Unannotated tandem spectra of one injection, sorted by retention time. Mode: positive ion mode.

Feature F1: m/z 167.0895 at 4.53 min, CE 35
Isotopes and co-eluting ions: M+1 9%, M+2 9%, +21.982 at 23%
Peak	peak_mz	INTENSITY
1	121.0841	100
2	104.0575	21
3	84.9596	14
4	94.0731	4

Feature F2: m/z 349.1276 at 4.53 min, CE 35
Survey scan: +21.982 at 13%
Peak	peak_mz	INTENSITY
1	197.0494	100
2	329.1220	20
3	266.1180	17
4	215.0603	17
5	284.1289	9
6	170.0670	6
7	239.1356	4
8	293.1007	4
9	286.0768	3
10	311.1113	3

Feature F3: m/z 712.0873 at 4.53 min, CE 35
Peak	peak_mz	INTENSITY
1	129.1032	100
2	84.0813	72
3	86.0970	50
4	712.0939	29
5	120.0817	18
6	84.0449	17
7	102.0557	16
8	226.1206	16
9	213.0888	11
10	207.1146	9
11	130.1067	8
12	663.8682	8
13	185.0939	7
14	240.1366	6
15	244.1316	6
16	209.0940	6
17	187.1456	6
18	114.0556	5

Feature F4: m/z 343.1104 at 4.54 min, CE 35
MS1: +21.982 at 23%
Peak	peak_mz	INTENSITY
1	209.0429	100
2	227.0537	48
3	343.1104	38
4	191.0324	32
5	164.0497	21
6	146.0392	15
7	182.0603	3

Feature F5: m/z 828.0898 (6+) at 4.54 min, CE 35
Peak	peak_mz	INTENSITY
1	828.0908	100
2	178.2825	11
3	226.1187	6
4	830.9061	4
5	831.4075	4
6	773.6472	4
7	824.9237	4
8	773.8970	4
9	825.0945	4
10	213.0870	4
11	240.1347	3
12	935.9731	3
13	936.4784	3
14	993.5043	3
15	774.1486	3
16	825.5809	3
17	244.1290	2
18	825.2588	2

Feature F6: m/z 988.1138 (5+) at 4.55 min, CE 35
Peak	peak_mz	INTENSITY
1	988.1166	100
2	226.1190	7
3	1145.5996	6
4	1146.1035	6
5	1145.8494	5
6	178.2890	5
7	244.1295	4
8	1146.3528	4
9	213.0873	3
10	1145.3488	3
11	984.9124	3
12	178.2777	3
13	1146.6022	3
14	984.7159	2
15	976.5082	2
16	984.5102	2
17	984.3113	2
18	1105.5529	2

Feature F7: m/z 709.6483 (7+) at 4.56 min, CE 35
Peak	peak_mz	INTENSITY
1	709.6505	100
2	810.7505	51
3	810.5827	37
4	810.4167	35
5	810.9172	33
6	830.9052	31
7	707.5077	26
8	707.3636	25
9	831.4074	25
10	655.7490	18
11	707.6484	18
12	661.3468	18
13	811.0846	17
14	773.8991	16
15	661.5467	16
16	707.7918	15
17	661.1454	15
18	707.2197	14

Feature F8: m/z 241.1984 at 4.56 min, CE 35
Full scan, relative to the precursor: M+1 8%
Peak	peak_mz	INTENSITY
1	93.0365	100
2	75.0260	70
3	241.1984	40
4	115.0572	9
5	223.0491	6
6	213.1671	4

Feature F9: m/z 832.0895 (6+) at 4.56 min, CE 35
Peak	peak_mz	INTENSITY
1	832.0912	100
2	829.2568	5
3	178.2796	5
4	178.2897	5
5	829.0889	4
6	213.0869	4
7	977.5001	3
8	226.1188	3
9	814.4195	3
10	779.8981	3
11	240.1346	3
12	977.2999	3
13	244.1291	2
14	1039.5375	2
15	829.5905	2
16	814.5910	2
17	716.2898	2
18	822.4082	2

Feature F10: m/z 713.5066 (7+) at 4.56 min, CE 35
Peak	peak_mz	INTENSITY
1	713.5086	100
2	814.5842	81
3	814.9185	79
4	814.7512	74
5	814.4167	62
6	815.0851	43
7	830.9065	41
8	710.7923	40
9	711.0791	33
10	831.4084	33
11	710.9358	27
12	780.1495	26
13	710.6503	22
14	815.2529	22
15	711.2211	20
16	710.5048	19
17	831.9123	19
18	815.4195	18

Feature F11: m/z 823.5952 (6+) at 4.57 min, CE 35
Peak	peak_mz	INTENSITY
1	823.5967	100
2	887.9646	10
3	178.2827	9
4	888.4654	7
5	886.3624	6
6	226.1187	5
7	985.5317	4
8	985.2821	4
9	985.0281	4
10	888.9710	3
11	967.5192	3
12	887.3651	3
13	820.4243	3
14	820.6005	3
15	213.0872	3
16	816.2617	3
17	984.7824	3
18	821.2630	3

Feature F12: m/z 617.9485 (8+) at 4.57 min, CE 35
Peak	peak_mz	INTENSITY
1	617.9491	100
2	689.9340	31
3	689.7903	30
4	690.0770	26
5	690.2191	25
6	707.2150	19
7	569.2570	19
8	676.0372	13
9	707.0483	12
10	676.2032	11
11	690.3625	11
12	887.9625	10
13	888.4647	9
14	788.2252	8
15	657.3568	8
16	689.6476	8
17	788.0262	8
18	606.4719	8

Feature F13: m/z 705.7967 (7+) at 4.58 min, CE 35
Peak	peak_mz	INTENSITY
1	705.7981	100
2	888.4642	29
3	886.3622	28
4	788.4268	25
5	887.9622	22
6	774.2180	19
7	811.0424	18
8	774.0171	18
9	788.2257	18
10	569.2569	16
11	788.6260	13
12	888.9671	12
13	226.1184	12
14	774.4188	11
15	788.8272	11
16	703.5105	10
17	773.3156	10
18	887.3609	10

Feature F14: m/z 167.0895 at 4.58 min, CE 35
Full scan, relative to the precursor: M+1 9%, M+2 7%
Peak	peak_mz	INTENSITY
1	121.0842	100
2	84.9596	31
3	104.0576	20
4	102.9703	6
5	56.9647	4

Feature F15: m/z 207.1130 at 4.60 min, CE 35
Peak	peak_mz	INTENSITY
1	120.0807	100
2	207.1128	40
3	103.0541	21
4	161.1073	14
5	131.0491	12
6	121.0841	8
7	107.0490	7
8	166.0862	5
9	149.0601	4
10	93.0698	4
11	79.0540	4

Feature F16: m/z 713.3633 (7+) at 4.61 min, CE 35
Peak	peak_mz	INTENSITY
1	713.3649	100
2	814.7504	32
3	814.5839	32
4	814.4162	28
5	814.9175	25
6	710.9356	24
7	815.0852	15
8	666.3474	15
9	711.0789	14
10	710.7919	13
11	711.2213	13
12	815.2499	12
13	178.2842	12
14	830.9067	12
15	666.1478	11
16	831.4078	11
17	814.2496	11
18	660.7493	11

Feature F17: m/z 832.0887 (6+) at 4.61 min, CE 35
Peak	peak_mz	INTENSITY
1	832.0915	100
2	178.2885	6
3	226.1188	5
4	780.1497	3
5	829.5917	3
6	935.9738	3
7	829.2545	3
8	780.4003	3
9	178.2766	2
10	779.8966	2
11	240.1341	2
12	915.4702	2
13	829.4293	2
14	183.1494	2
15	213.0870	2
16	775.6435	2
17	909.7943	2
18	936.4802	2

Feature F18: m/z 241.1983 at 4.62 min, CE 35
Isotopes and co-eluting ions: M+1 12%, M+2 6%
Peak	peak_mz	INTENSITY
1	93.0365	100
2	75.0259	77
3	241.1985	40
4	115.0572	9
5	213.1671	9
6	62.9897	4
7	81.0698	3

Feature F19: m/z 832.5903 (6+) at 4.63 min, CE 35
Peak	peak_mz	INTENSITY
1	832.5905	100
2	829.0862	11
3	226.1189	10
4	915.4707	8
5	779.8979	8
6	213.0867	7
7	830.9034	7
8	775.6420	6
9	240.1349	6
10	1005.4525	6
11	958.5001	6
12	935.9757	6
13	825.6814	5
14	178.2863	5
15	822.2540	5
16	244.1285	5
17	916.3704	5
18	910.4743	5

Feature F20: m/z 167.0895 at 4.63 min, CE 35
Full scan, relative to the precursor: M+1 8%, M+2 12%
Peak	peak_mz	INTENSITY
1	121.0842	100
2	84.9596	47
3	104.0576	22
4	102.9703	7
5	56.9647	6
6	94.0732	4
7	79.0542	3

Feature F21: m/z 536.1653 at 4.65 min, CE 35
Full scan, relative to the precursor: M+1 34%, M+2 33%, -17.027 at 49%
Peak	peak_mz	INTENSITY
1	299.0620	100
2	281.0512	38
3	149.0448	27
4	503.1077	26
5	167.0552	21
6	344.9770	19
7	415.0366	18
8	73.0466	11
9	359.0285	11
10	283.0312	9
11	519.1389	8
12	91.0572	8
13	225.0429	8
14	536.1680	8
15	239.0949	6
16	223.0644	4
17	221.0849	3
18	367.9308	3

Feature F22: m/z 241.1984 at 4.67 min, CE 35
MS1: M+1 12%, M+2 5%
Peak	peak_mz	INTENSITY
1	93.0365	100
2	75.0259	65
3	241.1984	38
4	115.0572	9
5	213.1669	6
6	116.0524	4

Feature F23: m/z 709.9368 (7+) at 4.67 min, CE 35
Peak	peak_mz	INTENSITY
1	709.9403	100
2	886.3616	16
3	888.4664	12
4	779.0170	12
5	793.0262	12
6	779.2180	12
7	887.9628	10
8	810.5828	8
9	793.6268	8
10	887.3660	7
11	661.3457	7
12	778.8190	7
13	793.4246	7
14	888.9691	6
15	569.2578	6
16	707.5067	6
17	655.7491	5
18	793.2220	5

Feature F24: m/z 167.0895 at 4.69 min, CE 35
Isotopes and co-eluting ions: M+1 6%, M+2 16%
Peak	peak_mz	INTENSITY
1	121.0843	100
2	84.9597	51
3	104.0576	20
4	102.9703	8
5	56.9647	6
6	79.0542	4

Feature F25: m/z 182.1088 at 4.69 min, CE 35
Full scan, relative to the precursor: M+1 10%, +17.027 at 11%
Peak	peak_mz	INTENSITY
1	136.1030	100
2	119.0765	31
3	147.0715	10
4	120.0763	8
5	117.0609	7
6	94.0731	7
7	123.0716	6
8	165.0822	6
9	92.0576	4
10	109.0921	4
11	112.9667	3
12	107.0765	3

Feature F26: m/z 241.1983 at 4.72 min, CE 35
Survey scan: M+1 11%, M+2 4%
Peak	peak_mz	INTENSITY
1	93.0366	100
2	75.0260	57
3	241.1988	39
4	115.0573	8
5	213.1674	6
6	116.0526	5

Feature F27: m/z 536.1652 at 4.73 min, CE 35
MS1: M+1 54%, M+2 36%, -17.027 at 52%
Peak	peak_mz	INTENSITY
1	299.0622	100
2	281.0514	35
3	149.0449	29
4	503.1086	26
5	344.9769	26
6	415.0375	18
7	167.0553	15
8	359.0287	11
9	73.0467	8
10	519.1392	8
11	283.0303	7
12	91.0573	6
13	225.0437	5
14	221.0847	5
15	239.0958	5
16	223.0639	5
17	341.0193	4
18	536.1686	4

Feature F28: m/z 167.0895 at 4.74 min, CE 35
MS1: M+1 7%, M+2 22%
Peak	peak_mz	INTENSITY
1	121.0842	100
2	84.9597	56
3	104.0576	20
4	102.9703	8
5	56.9647	7
6	79.0542	4

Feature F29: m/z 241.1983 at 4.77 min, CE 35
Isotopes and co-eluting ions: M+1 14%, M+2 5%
Peak	peak_mz	INTENSITY
1	93.0367	100
2	75.0261	74
3	241.1989	41
4	115.0575	11
5	213.1675	6

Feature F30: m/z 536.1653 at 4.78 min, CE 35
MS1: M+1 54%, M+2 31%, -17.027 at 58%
Peak	peak_mz	INTENSITY
1	299.0622	100
2	281.0516	39
3	149.0450	32
4	415.0374	31
5	503.1089	31
6	344.9770	30
7	167.0553	21
8	519.1399	15
9	359.0288	12
10	73.0466	11
11	221.0844	9
12	91.0572	9
13	536.1666	7
14	283.0308	7
15	239.0949	6
16	225.0428	5
17	223.0634	4
18	382.9619	4

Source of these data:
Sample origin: Homo sapiens
Acquired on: Thermo Orbitrap Fusion Lumos Tribrid
Sample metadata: method: reversed-phase positive mode; material: pre-infusion CD19 CAR-T cells; clinical group: leukemia; sample source: CAR-T cells; outcome: Long term responders
Title: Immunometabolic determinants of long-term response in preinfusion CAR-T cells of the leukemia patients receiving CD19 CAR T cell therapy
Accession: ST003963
